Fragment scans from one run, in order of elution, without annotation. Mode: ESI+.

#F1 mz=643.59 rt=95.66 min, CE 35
- 643.61[210]
- 626.44[191]
- 625.74[555]
- 625.06[589]
- 611.52[221]
- 609.49[181]
- 608.25[145]
- 585.63[363]
- 529.72[139]
- 523.21[188]
- 492.88[232]
- 455.37[170]
- 408.69[193]
- 395.09[154]
- 393.36[220]
- 336.43[700]
- 335.42[999]
- 249.06[159]

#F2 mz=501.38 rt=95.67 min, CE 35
- 483.43[999]
- 427.34[543]
- 409.41[832]
- 371.00[73]
- 353.24[288]
- 335.26[74]
- 317.32[41]
- 146.99[42]

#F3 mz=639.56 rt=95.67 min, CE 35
- 622.31[184]
- 621.47[885]
- 611.54[378]
- 579.53[164]
- 567.35[87]
- 565.14[127]
- 553.38[213]
- 551.22[80]
- 406.90[444]
- 399.38[84]
- 389.39[999]
- 387.15[434]
- 371.45[164]
- 369.33[306]
- 345.04[89]
- 205.10[106]
- 190.91[146]
- 189.01[80]

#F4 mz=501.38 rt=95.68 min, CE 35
- 485.30[999]
- 484.34[347]
- 428.43[145]
- 427.53[46]
- 410.37[193]
- 409.22[59]
- 359.26[46]
- 354.38[67]
- 353.22[30]

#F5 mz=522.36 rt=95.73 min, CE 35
- 504.36[999]
- 184.03[294]

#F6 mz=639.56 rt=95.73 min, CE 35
- 622.38[144]
- 621.41[915]
- 611.49[217]
- 593.01[100]
- 579.22[85]
- 558.47[98]
- 553.27[120]
- 430.16[138]
- 407.08[152]
- 406.40[70]
- 389.31[999]
- 387.21[410]
- 371.48[121]
- 369.05[122]
- 331.19[72]
- 287.11[63]
- 218.91[75]
- 205.09[80]

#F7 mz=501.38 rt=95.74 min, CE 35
- 485.30[999]
- 484.52[418]
- 483.36[99]
- 428.44[93]
- 427.47[74]
- 410.48[266]
- 409.40[101]
- 359.25[47]
- 354.37[88]
- 353.30[43]
- 291.14[22]

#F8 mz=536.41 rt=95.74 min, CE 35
- 521.01[151]
- 519.45[295]
- 518.64[999]
- 503.27[304]
- 502.65[641]
- 499.58[143]
- 476.40[171]
- 474.43[177]
- 455.31[124]
- 368.93[250]
- 364.46[128]
- 330.52[194]
- 298.37[268]
- 296.94[225]
- 288.11[384]
- 286.92[274]
- 280.94[998]
- 235.06[124]

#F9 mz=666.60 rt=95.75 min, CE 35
- 650.40[613]
- 649.39[999]
- 632.46[141]
- 614.35[278]
- 609.49[144]
- 573.46[145]
- 559.46[158]
- 537.44[151]
- 535.15[288]
- 475.30[329]
- 469.34[173]
- 423.23[330]
- 417.27[184]
- 415.44[173]
- 379.13[140]
- 313.01[247]
- 271.01[347]
- 269.07[136]

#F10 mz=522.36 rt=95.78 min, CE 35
- 504.38[999]
- 445.29[21]
- 183.99[318]

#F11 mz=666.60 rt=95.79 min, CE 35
- 649.55[198]
- 648.30[999]
- 634.92[121]
- 630.45[383]
- 625.67[117]
- 619.76[146]
- 613.25[123]
- 610.30[151]
- 604.84[170]
- 603.59[107]
- 599.43[184]
- 580.38[136]
- 537.23[115]
- 358.48[134]
- 353.16[123]
- 347.03[156]
- 321.29[113]
- 279.07[102]

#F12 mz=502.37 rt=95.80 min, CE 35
- 485.26[999]
- 484.51[281]
- 483.28[40]
- 428.42[77]
- 427.51[27]
- 410.43[162]
- 409.39[77]
- 359.27[33]
- 354.28[48]
- 353.16[21]

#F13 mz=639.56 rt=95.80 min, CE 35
- 622.41[101]
- 621.46[941]
- 611.59[220]
- 603.45[141]
- 579.35[175]
- 565.26[90]
- 553.43[162]
- 513.35[133]
- 430.08[145]
- 407.08[385]
- 406.48[151]
- 403.27[105]
- 389.20[999]
- 387.32[168]
- 371.31[190]
- 369.20[143]
- 345.40[94]
- 303.29[97]

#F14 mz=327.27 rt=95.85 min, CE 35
- 310.18[999]
- 292.22[46]
- 282.28[63]
- 250.26[58]
- 228.21[28]
- 227.07[26]
- 214.12[42]
- 143.92[20]
- 143.06[24]
- 129.95[22]
- 128.92[22]

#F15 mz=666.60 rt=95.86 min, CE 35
- 649.57[999]
- 648.96[300]
- 647.19[190]
- 632.24[139]
- 617.29[144]
- 607.65[195]
- 593.61[329]
- 549.57[144]
- 548.24[122]
- 511.57[122]
- 493.37[117]
- 461.20[187]
- 453.10[160]
- 433.21[117]
- 429.17[184]
- 401.00[130]
- 397.11[126]
- 346.45[197]

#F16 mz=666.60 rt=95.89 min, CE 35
- 648.62[999]
- 647.80[512]
- 634.46[171]
- 630.12[239]
- 628.24[195]
- 620.42[243]
- 619.75[252]
- 610.07[200]
- 604.78[165]
- 592.86[169]
- 581.53[161]
- 554.27[199]
- 536.21[239]
- 513.05[190]
- 498.44[200]
- 464.39[348]
- 253.17[158]
- 208.79[299]

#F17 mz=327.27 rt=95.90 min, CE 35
- 310.23[999]
- 309.51[149]
- 300.33[28]
- 292.29[44]
- 282.33[75]
- 250.14[74]
- 249.13[34]
- 228.23[62]
- 214.09[49]
- 213.15[23]
- 156.09[24]
- 143.99[23]
- 142.96[31]
- 130.03[36]
- 128.85[41]
- 96.98[30]

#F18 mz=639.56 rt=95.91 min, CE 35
- 622.46[999]
- 621.73[838]
- 612.68[619]
- 611.75[185]
- 605.29[164]
- 594.19[250]
- 407.59[311]
- 406.69[634]
- 390.24[646]
- 389.40[750]
- 372.64[359]
- 371.70[254]
- 370.82[345]
- 369.29[161]
- 359.83[159]
- 333.47[345]
- 217.00[166]
- 204.94[345]

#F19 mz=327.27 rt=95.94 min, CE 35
- 310.36[999]
- 309.73[144]
- 292.21[60]
- 282.22[150]
- 250.18[89]
- 249.27[23]
- 228.13[37]
- 227.10[32]
- 214.14[47]
- 213.27[36]
- 200.07[43]
- 154.91[21]
- 144.05[29]
- 143.03[22]
- 130.93[24]
- 129.02[60]
- 110.92[22]
- 96.91[22]

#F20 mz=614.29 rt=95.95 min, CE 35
- 597.36[661]
- 596.52[363]
- 595.60[485]
- 573.22[371]
- 572.29[999]
- 568.91[149]
- 568.10[219]
- 564.87[281]
- 561.21[137]
- 547.16[155]
- 532.70[145]
- 526.29[133]
- 468.44[279]
- 415.11[155]
- 401.38[172]
- 381.20[207]
- 307.38[250]
- 277.03[158]

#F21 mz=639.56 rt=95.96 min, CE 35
- 623.48[368]
- 622.60[999]
- 621.26[119]
- 612.47[142]
- 611.53[149]
- 605.17[127]
- 579.65[106]
- 573.55[178]
- 556.84[139]
- 407.78[326]
- 406.70[267]
- 390.24[387]
- 389.40[625]
- 388.42[143]
- 387.21[276]
- 370.39[142]
- 369.22[234]
- 333.45[100]

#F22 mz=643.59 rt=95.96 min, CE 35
- 643.83[161]
- 627.67[135]
- 627.06[275]
- 626.32[999]
- 609.04[314]
- 608.24[135]
- 600.29[125]
- 595.34[134]
- 591.05[282]
- 547.51[117]
- 543.29[113]
- 493.89[107]
- 385.60[205]
- 372.69[126]
- 337.45[191]
- 335.39[295]
- 309.27[290]
- 281.04[121]

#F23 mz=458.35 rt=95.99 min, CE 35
- 441.80[21]
- 441.11[999]
- 439.78[40]
- 427.20[24]
- 408.99[21]
- 397.32[21]
- 386.62[37]
- 346.28[26]
- 340.40[22]
- 335.44[51]
- 311.22[36]
- 298.29[28]
- 250.82[22]
- 169.03[21]

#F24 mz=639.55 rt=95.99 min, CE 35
- 623.43[644]
- 622.51[579]
- 621.40[734]
- 612.66[221]
- 611.37[382]
- 599.16[160]
- 591.23[156]
- 580.62[144]
- 543.39[169]
- 408.04[572]
- 406.96[484]
- 390.26[695]
- 389.41[999]
- 388.38[357]
- 387.28[566]
- 371.35[460]
- 369.26[193]
- 333.42[164]

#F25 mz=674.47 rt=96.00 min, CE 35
- 657.97[173]
- 657.14[892]
- 656.48[999]
- 655.65[591]
- 631.33[172]
- 618.83[175]
- 615.59[183]
- 613.65[238]
- 596.64[252]
- 553.17[206]
- 533.34[498]
- 507.05[180]
- 463.17[251]
- 440.31[237]
- 427.14[187]
- 421.31[166]
- 369.32[229]
- 226.07[536]

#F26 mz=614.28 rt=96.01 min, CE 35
- 597.37[999]
- 596.64[427]
- 595.70[663]
- 573.11[175]
- 572.40[294]
- 568.62[145]
- 567.73[123]
- 565.37[128]
- 564.55[176]
- 539.30[208]
- 536.27[113]
- 365.96[121]
- 313.13[148]
- 309.15[129]
- 307.43[228]
- 282.20[126]
- 265.30[181]
- 227.38[124]

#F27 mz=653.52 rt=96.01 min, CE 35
- 635.60[999]
- 621.81[28]
- 619.54[57]
- 618.56[47]
- 617.31[28]
- 606.81[55]
- 599.59[31]
- 595.64[44]
- 551.11[31]
- 523.45[31]
- 443.58[38]
- 439.33[32]
- 407.13[33]
- 403.39[89]
- 401.17[50]
- 387.13[30]
- 383.32[57]
- 323.27[37]

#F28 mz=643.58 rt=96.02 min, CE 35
- 643.72[212]
- 625.90[371]
- 624.94[209]
- 608.24[225]
- 607.39[153]
- 569.00[176]
- 455.37[78]
- 445.21[124]
- 389.54[82]
- 385.16[81]
- 383.28[93]
- 361.34[76]
- 355.23[79]
- 347.11[71]
- 336.60[96]
- 335.49[999]
- 308.38[124]
- 234.99[73]

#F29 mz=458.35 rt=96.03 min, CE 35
- 441.30[999]
- 440.55[146]
- 427.11[23]
- 409.39[20]
- 393.60[21]
- 391.51[36]
- 315.20[75]
- 305.89[21]
- 302.97[31]

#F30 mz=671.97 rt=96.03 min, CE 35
- 655.35[56]
- 654.62[198]
- 653.43[999]
- 636.28[105]
- 625.63[51]
- 613.00[52]
- 611.28[82]
- 583.37[104]
- 579.91[62]
- 539.77[51]
- 503.46[145]
- 471.65[51]
- 419.34[166]
- 417.28[125]
- 415.38[67]
- 325.15[72]
- 323.78[55]
- 265.37[77]

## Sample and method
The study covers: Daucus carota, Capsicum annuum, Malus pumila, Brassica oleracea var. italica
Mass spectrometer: LTQ-FT (Thermo Fisher Scientific)
This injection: isolate: KDRI2022_SE62_KP015; tissue: fruit; organism: Fragaria x ananassa
Title: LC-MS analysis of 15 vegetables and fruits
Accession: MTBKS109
